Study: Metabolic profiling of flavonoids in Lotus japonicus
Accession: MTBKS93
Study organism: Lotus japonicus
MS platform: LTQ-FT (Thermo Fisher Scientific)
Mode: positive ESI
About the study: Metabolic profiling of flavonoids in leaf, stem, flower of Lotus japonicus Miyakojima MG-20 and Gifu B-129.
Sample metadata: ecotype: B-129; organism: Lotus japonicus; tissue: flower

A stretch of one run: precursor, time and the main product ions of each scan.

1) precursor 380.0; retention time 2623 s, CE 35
310.0 255
311.0 396
311.9 999
312.9 140
359.3 21

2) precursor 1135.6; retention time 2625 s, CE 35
407.3 72
413.2 56
425.4 52
435.3 142
441.4 113
453.2 622
470.6 84
471.2 812
488.9 196
580.8 49
611.2 133
629.2 521
634.4 52
635.0 232
647.0 413
664.8 118
797.1 58
808.9 53
810.8 89
827.0 380
954.7 56
972.4 59
973.2 92
989.0 999
1079.8 84
1089.1 72
1091.2 72
1092.4 65

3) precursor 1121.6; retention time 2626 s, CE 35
421.3 16
439.2 17
457.3 12
619.2 14
764.9 13
767.5 10
863.6 29
898.6 18
948.6 21
975.3 18
994.6 72
1037.7 53
1061.6 12
1065.6 999
1095.7 36
1105.6 248

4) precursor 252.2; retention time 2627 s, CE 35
115.0 16
116.1 12
117.0 25
173.1 35
174.1 18
175.1 98
195.1 47
196.2 10
207.1 999
208.2 73
211.1 14
212.8 12
230.1 73
230.9 31
231.8 16
233.1 31
234.2 19
235.2 36
243.3 11

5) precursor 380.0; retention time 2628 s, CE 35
310.0 158
310.9 438
311.9 999
312.9 113

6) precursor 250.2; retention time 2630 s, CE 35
97.2 12
101.0 63
114.9 330
116.0 37
117.0 109
133.0 18
135.1 12
173.0 999
174.1 115
175.0 70
191.2 16
231.0 37

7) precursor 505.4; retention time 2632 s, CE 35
271.3 999
324.3 67
341.2 74
342.2 208
343.1 59
363.3 55
375.2 55
382.7 61
414.3 52
419.0 52
422.7 83
424.3 56
444.5 68
447.3 53
458.1 176
459.3 265
460.2 243
461.3 120
463.4 107
468.9 72
472.3 304
473.2 62
482.3 244
486.1 129
487.2 322
488.1 125
489.2 52
494.6 60

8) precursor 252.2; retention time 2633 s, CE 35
115.0 20
116.0 10
117.0 24
151.3 12
173.1 37
174.1 46
175.1 75
195.1 28
207.0 999
208.2 63
210.1 19
211.0 16
230.8 22
233.0 23
234.0 15
235.2 19
236.1 11

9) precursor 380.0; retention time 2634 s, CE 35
310.0 269
311.0 436
312.0 999
313.1 101

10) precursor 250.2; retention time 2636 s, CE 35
101.0 55
115.0 306
116.0 21
117.0 123
133.0 19
173.0 999
174.1 92
175.0 76
191.0 15
231.0 55

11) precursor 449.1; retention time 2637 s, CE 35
303.1 999
304.1 174
304.9 11

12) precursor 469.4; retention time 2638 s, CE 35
235.2 999
237.2 168
257.3 255
297.2 190
306.1 332
309.2 306
324.2 260
325.1 649
368.8 194
382.1 572
390.5 202
395.6 288
400.1 159
407.0 153
409.1 216
421.5 381
422.2 175
422.9 316
424.0 273
427.1 546
432.4 165
433.3 232
444.5 162
450.4 578
451.4 824
452.2 359
453.0 354
460.6 242

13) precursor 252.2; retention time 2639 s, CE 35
115.0 27
117.2 17
151.2 10
167.1 25
173.0 52
174.2 38
175.2 70
194.3 12
195.1 44
197.2 14
207.1 999
208.1 100
210.0 22
211.0 17
212.1 12
230.3 47
233.0 33
234.2 26
235.1 40

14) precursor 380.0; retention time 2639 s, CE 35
310.0 163
311.0 416
312.0 999
313.0 121

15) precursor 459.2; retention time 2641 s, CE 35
133.1 151
175.2 999
176.0 22
193.0 753
211.0 679
221.1 22
249.0 92
297.1 39
325.3 34
335.3 20
361.3 24
378.0 31
387.0 31
405.2 53
412.1 33
413.2 31
414.2 40
415.2 107
417.3 44
418.1 33
419.2 24
422.4 24
423.2 155
426.1 36
439.2 26
440.3 126
441.0 374
442.1 44

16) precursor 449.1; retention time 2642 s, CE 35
287.1 35
303.1 999
304.1 159
305.1 12

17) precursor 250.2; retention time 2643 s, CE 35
101.1 62
114.9 350
115.9 21
117.0 131
133.0 19
135.1 11
159.0 10
173.0 999
174.0 104
174.9 84
176.0 13
190.9 10
231.2 53

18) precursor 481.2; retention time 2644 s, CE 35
233.3 15
319.1 70
395.3 94
396.3 20
437.2 999
438.2 211
439.0 35
440.0 254
441.0 46
457.1 24
457.8 24

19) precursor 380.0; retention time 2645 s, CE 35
309.9 187
310.9 435
311.9 999
313.0 139

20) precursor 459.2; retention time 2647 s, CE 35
133.1 110
147.1 17
175.1 999
191.2 15
193.0 647
209.3 41
210.1 36
211.2 566
231.0 19
248.9 57
305.1 20
335.3 14
369.2 12
376.7 17
378.4 14
397.1 16
405.2 66
413.1 15
415.3 31
417.8 12
423.0 114
426.3 15
429.4 15
435.6 13
440.3 93
440.9 277
442.0 27
448.5 16

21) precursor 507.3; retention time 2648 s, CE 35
217.3 88
235.3 160
253.3 162
271.1 173
272.2 74
291.3 148
309.3 424
327.3 953
328.4 91
343.2 50
345.2 999
346.3 107
355.3 45
361.3 52
369.2 49
379.2 85
397.0 89
415.1 53
417.4 60
435.2 244
436.4 44
444.2 88
453.3 175
463.2 86
471.2 597
472.4 98
489.2 358
490.3 53

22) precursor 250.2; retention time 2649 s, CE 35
101.0 58
115.0 286
116.0 29
117.0 129
133.1 23
173.0 999
174.2 102
175.1 79
231.0 56

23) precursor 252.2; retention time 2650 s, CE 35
114.9 20
116.0 14
117.1 21
151.2 13
173.1 37
174.1 30
175.1 85
195.2 42
197.2 19
207.1 999
208.1 59
210.1 18
211.1 11
231.0 24
233.1 27
234.1 17
235.1 13

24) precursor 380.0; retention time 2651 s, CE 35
309.9 169
311.0 431
311.9 999
312.9 120

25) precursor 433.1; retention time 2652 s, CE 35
269.2 31
270.2 13
287.1 999
288.0 35
415.2 14

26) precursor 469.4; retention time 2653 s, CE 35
203.2 159
221.3 194
235.1 999
297.1 161
305.1 174
309.1 313
313.2 154
315.2 224
325.1 413
339.1 358
345.2 193
378.2 154
379.2 174
387.4 486
388.4 178
395.2 326
415.7 254
424.2 173
425.1 486
426.2 196
427.7 718
432.1 156
445.2 159
450.1 249
451.0 910
452.0 548
453.0 318
458.6 177

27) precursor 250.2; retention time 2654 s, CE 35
101.0 54
115.0 321
116.0 23
117.0 126
133.0 11
173.0 999
174.0 125
174.9 63
230.9 52

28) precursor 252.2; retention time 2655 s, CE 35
115.0 31
116.4 12
117.0 20
151.2 23
173.0 57
174.1 45
175.1 97
177.0 13
195.2 41
197.2 21
207.1 999
208.2 89
211.1 16
212.2 16
231.3 33
232.0 14
233.1 22
234.1 40
235.1 35
236.2 11

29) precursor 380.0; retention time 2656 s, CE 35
310.0 156
310.9 435
311.9 999
313.0 132

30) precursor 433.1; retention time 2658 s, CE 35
287.1 999
288.1 32

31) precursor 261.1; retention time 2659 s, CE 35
97.3 32
98.1 999
99.0 77
122.1 41
124.2 26
126.0 43
126.9 25
140.1 138
144.0 65
152.2 30
162.1 55
203.4 24
204.2 31
215.0 34
217.1 21
218.2 22
218.9 22
220.2 44
225.1 39
226.1 33
230.0 25
237.1 27
238.4 38
242.1 421
243.2 156
244.3 146
245.1 20
261.1 410

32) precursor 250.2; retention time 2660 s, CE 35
101.0 40
115.0 332
116.2 34
117.1 113
133.0 11
159.1 11
173.0 999
174.0 111
175.0 98
191.1 14
231.0 52

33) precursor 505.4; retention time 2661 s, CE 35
201.2 185
202.1 247
219.2 108
220.2 232
237.0 236
238.2 339
255.0 259
256.0 290
271.2 282
285.1 370
345.2 101
350.5 97
414.0 90
431.0 162
431.9 152
433.0 89
444.1 161
445.1 98
450.0 178
458.1 112
459.1 160
463.2 187
468.1 301
469.0 95
485.9 999
487.1 338
488.4 183
489.3 101

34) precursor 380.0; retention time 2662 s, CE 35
309.9 157
311.0 433
311.9 999
312.9 128

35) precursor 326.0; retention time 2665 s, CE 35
251.0 10
268.2 111
269.2 23
285.0 999
286.0 132
302.8 113
304.0 13
307.1 14

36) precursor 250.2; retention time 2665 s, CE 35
101.1 63
115.0 305
116.2 30
117.1 112
133.0 15
173.0 999
174.0 101
175.0 92
230.9 39
232.0 18

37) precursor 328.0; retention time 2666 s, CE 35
133.1 17
251.1 13
283.1 74
284.4 19
285.1 38
286.1 164
287.0 999
288.0 133
304.1 34
304.8 124
305.8 18

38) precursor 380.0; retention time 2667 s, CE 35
309.9 153
310.9 434
311.9 999
313.0 111

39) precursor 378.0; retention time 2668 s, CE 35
308.0 57
309.1 214
309.9 999
311.0 127

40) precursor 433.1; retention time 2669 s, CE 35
287.0 999
288.1 37

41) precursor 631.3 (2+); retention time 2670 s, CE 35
290.2 67
299.1 57
308.0 23
309.1 43
371.3 37
380.2 63
381.1 47
386.9 168
387.5 35
396.0 65
460.0 23
461.4 33
462.2 54
467.9 197
469.0 100
477.0 999
523.0 30
550.0 469
557.9 483
558.7 36
597.2 61
615.1 100
759.0 31
773.0 22
777.1 236
791.0 115
953.0 327
954.1 57

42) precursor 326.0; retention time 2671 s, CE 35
268.2 23
285.0 999
286.0 126
302.8 127
303.8 18

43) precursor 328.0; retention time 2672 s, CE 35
283.2 28
284.5 11
285.1 96
286.2 211
287.1 999
288.1 118
302.9 15
304.0 26
304.8 128
305.8 15

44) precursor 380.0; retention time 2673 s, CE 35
310.0 149
311.0 414
311.9 999
313.0 107

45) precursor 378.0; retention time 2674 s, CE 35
308.0 45
309.2 239
310.0 999
311.1 129

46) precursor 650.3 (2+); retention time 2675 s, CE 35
384.5 131
390.4 147
399.3 214
408.2 232
472.5 153
473.4 318
480.9 763
482.0 139
487.1 209
496.2 159
523.0 152
538.3 158
541.0 999
542.0 155
553.4 531
568.3 241
577.4 408
597.0 142
619.4 167
632.3 195
797.2 180
815.3 192
991.2 541
992.3 253
1019.2 147
1135.2 328
1153.2 521
1154.3 271

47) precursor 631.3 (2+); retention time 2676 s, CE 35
273.0 21
290.1 69
299.0 84
305.0 22
307.8 55
309.0 23
371.0 25
380.1 41
381.0 43
387.1 208
388.9 30
396.0 81
459.9 39
462.0 65
468.0 200
469.0 201
477.0 999
550.0 499
557.9 452
597.1 31
615.1 123
759.1 34
761.1 23
777.1 244
791.2 128
827.1 23
953.1 380
954.3 25

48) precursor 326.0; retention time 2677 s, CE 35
268.2 36
285.0 999
286.0 125
302.9 147
303.9 18

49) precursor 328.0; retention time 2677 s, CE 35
283.2 40
285.0 36
286.0 155
287.0 999
288.0 133
304.1 35
304.9 115
305.9 15

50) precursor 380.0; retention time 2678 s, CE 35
310.0 215
311.0 414
312.0 999
313.0 104

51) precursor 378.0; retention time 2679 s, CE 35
308.1 52
309.3 241
310.0 999
311.1 103
